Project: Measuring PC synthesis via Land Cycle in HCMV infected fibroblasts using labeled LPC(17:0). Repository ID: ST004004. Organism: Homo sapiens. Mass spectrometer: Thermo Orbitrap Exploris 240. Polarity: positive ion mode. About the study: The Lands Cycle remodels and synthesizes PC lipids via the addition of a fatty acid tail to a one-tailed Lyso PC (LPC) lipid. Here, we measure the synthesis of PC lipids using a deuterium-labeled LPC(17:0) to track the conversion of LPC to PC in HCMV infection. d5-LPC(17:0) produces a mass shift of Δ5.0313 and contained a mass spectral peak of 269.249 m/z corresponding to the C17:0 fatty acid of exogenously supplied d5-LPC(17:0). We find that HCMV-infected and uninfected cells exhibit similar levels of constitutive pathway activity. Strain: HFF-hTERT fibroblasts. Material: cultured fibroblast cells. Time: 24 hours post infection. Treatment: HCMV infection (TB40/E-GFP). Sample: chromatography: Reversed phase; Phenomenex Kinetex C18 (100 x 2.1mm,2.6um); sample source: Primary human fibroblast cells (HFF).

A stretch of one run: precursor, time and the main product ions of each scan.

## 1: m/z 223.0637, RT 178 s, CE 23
#1 145.0645:0.13
#2 153.1964:0.10
#3 214.8190:0.11
#4 223.0636:1.00

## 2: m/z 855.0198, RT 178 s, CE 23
#1 202.0777:1.00
#2 242.0815:0.13
#3 278.8940:0.50
#4 485.9572:0.14
#5 494.0981:0.14
#6 556.2291:0.15
#7 599.1155:0.37
#8 600.1186:0.20
#9 686.0338:0.15
#10 803.4395:0.14

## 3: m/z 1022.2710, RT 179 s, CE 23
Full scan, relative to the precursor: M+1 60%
#1 193.0495:0.09
#2 385.0920:0.10
#3 429.1178:0.08
#4 599.1147:0.04
#5 1005.2448:1.00
#6 1006.2478:0.06

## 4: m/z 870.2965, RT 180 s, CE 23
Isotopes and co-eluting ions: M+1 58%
#1 102.1277:1.00
#2 146.9236:0.11
#3 202.0775:0.58
#4 338.6907:0.10
#5 406.0850:0.10
#6 599.1183:0.17
#7 600.1220:0.13
#8 634.4251:0.10
#9 800.8542:0.11
#10 804.8318:0.09

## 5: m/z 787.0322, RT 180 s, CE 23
#1 193.0495:0.39
#2 194.0527:0.06
#3 599.1153:0.05
#4 769.1755:0.69
#5 770.1794:1.00

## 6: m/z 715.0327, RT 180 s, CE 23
#1 82.8711:0.17
#2 171.0527:0.23
#3 202.0768:1.00
#4 563.1111:0.24
#5 584.1235:0.21

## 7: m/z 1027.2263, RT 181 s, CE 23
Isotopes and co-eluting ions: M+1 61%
#1 107.0644:0.01
#2 202.0777:0.03
#3 309.3802:0.01
#4 311.9776:0.01
#5 599.1136:0.07
#6 599.1615:0.01
#7 600.1182:0.02
#8 786.9750:0.01
#9 998.2477:0.01
#10 1027.2263:1.00

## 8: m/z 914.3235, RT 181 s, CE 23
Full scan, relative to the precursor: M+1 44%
#1 102.1276:1.00
#2 143.8440:0.07
#3 202.0776:0.28
#4 208.1384:0.07
#5 393.0179:0.07
#6 431.1227:0.06
#7 599.1146:0.29
#8 600.1209:0.09
#9 710.9824:0.06
#10 742.5812:0.06

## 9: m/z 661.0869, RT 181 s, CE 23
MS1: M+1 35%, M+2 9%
#1 82.9447:0.01
#2 151.8709:0.01
#3 202.0774:0.04
#4 205.7606:0.01
#5 227.9279:0.01
#6 324.8972:0.01
#7 331.2537:0.01
#8 483.7130:0.01
#9 633.0902:0.03
#10 661.0859:1.00

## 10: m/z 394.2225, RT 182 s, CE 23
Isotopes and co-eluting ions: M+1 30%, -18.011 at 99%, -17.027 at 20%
#1 98.9394:0.20
#2 126.9085:0.18
#3 175.9575:0.20
#4 202.0771:1.00
#5 232.7502:0.21
#6 319.6965:0.21

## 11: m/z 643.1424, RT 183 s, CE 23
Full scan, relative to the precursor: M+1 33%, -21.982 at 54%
#1 177.1348:0.01
#2 202.0777:0.03
#3 269.1415:0.01
#4 524.1931:0.01
#5 613.0481:0.01
#6 643.1412:1.00

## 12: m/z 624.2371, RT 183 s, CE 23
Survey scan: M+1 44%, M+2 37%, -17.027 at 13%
#1 90.0428:0.33
#2 176.8183:0.32
#3 202.0778:1.00
#4 239.0965:0.38
#5 239.2106:0.32
#6 295.1037:0.61
#7 347.2032:0.32

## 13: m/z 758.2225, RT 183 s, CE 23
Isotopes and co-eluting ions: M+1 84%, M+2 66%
#1 202.0779:0.20
#2 239.0949:0.25
#3 281.0512:0.40
#4 299.0616:1.00
#5 341.0184:0.14
#6 355.0696:0.39
#7 359.0288:0.36
#8 415.0368:0.43
#9 429.0885:0.62
#10 503.1071:0.64

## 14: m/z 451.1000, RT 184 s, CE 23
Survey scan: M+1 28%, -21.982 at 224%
#1 199.0751:0.09
#2 202.0783:0.11
#3 271.3203:0.02
#4 285.7716:0.02
#5 451.0993:1.00

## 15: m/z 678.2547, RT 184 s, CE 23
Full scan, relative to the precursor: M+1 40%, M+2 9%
#1 202.0776:1.00
#2 218.9425:0.24
#3 228.2839:0.29
#4 231.1330:0.28

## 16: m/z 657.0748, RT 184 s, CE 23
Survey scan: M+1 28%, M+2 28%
#1 80.9478:1.00
#2 202.0777:0.07
#3 599.1154:0.20

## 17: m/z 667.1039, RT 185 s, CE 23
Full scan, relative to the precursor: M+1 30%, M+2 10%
#1 90.9766:0.13
#2 128.8965:0.11
#3 149.1966:0.11
#4 154.9428:0.13
#5 166.1579:0.12
#6 177.0251:0.12
#7 202.0777:0.30
#8 533.4729:0.12
#9 553.8015:0.11
#10 599.1161:1.00

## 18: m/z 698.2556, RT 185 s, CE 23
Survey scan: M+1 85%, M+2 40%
#1 80.9478:0.22
#2 202.0776:1.00
#3 221.0844:0.46
#4 239.0945:0.31
#5 284.9722:0.20
#6 295.1035:0.36
#7 356.2328:0.22
#8 414.6893:0.27
#9 586.1764:0.21
#10 624.6923:0.22

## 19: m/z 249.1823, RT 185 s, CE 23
#1 103.9286:0.03
#2 202.0780:0.15
#3 222.0965:0.03
#4 249.1831:1.00

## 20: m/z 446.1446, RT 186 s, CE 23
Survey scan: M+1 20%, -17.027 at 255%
#1 68.8856:0.15
#2 202.0776:1.00
#3 250.9598:0.19
#4 289.2408:0.15
#5 305.2812:0.18
#6 329.8224:0.17

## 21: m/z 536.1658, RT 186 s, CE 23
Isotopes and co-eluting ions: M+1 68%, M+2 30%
#1 193.0546:0.23
#2 202.0779:1.00
#3 281.0511:0.33
#4 299.0617:0.86
#5 434.2184:0.20
#6 503.1064:0.24

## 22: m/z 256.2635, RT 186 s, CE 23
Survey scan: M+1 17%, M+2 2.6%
#1 202.0780:0.02
#2 256.2634:1.00

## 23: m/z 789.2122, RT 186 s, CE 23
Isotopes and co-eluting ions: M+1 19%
#1 193.0495:0.19
#2 194.0534:0.08
#3 202.0781:0.11
#4 599.1169:0.08
#5 771.1807:0.09
#6 772.1844:1.00

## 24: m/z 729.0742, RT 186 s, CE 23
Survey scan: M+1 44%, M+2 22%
#1 89.0593:0.05
#2 97.9094:0.05
#3 202.0776:0.27
#4 203.0812:0.06
#5 358.6988:0.05
#6 392.7267:0.05
#7 424.9877:0.06
#8 599.1151:1.00

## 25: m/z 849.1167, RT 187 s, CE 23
#1 117.0910:0.05
#2 175.1330:0.04
#3 202.0776:0.11
#4 599.1163:0.08
#5 791.1572:1.00
#6 792.1649:0.07

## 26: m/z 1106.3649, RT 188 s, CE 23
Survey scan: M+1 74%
#1 202.0778:0.65
#2 238.0863:0.17
#3 337.1737:0.16
#4 435.3234:0.15
#5 530.0366:0.14
#6 599.1138:1.00
#7 600.1215:0.18
#8 791.1594:0.76
#9 792.1628:0.45

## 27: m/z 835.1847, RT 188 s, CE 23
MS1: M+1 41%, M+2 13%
#1 202.0775:0.01
#2 355.0696:0.01
#3 599.1119:0.01
#4 835.1837:1.00

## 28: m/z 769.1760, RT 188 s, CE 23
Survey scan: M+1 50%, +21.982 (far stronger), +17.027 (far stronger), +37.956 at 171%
#1 193.0495:0.91
#2 385.0919:0.10
#3 769.1759:1.00

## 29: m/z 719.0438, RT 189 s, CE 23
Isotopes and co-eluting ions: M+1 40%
#1 82.0126:0.04
#2 111.9013:0.04
#3 133.0771:0.05
#4 142.9386:0.07
#5 202.0781:0.21
#6 206.1625:0.05
#7 553.1223:0.05
#8 599.1159:1.00

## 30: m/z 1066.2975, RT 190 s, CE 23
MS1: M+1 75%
#1 193.0497:0.08
#2 202.0782:0.15
#3 385.0916:0.08
#4 429.1172:0.09
#5 599.1187:0.19
#6 600.1186:0.12
#7 791.1598:0.16
#8 792.1631:0.10
#9 1005.2435:0.05
#10 1049.2712:1.00
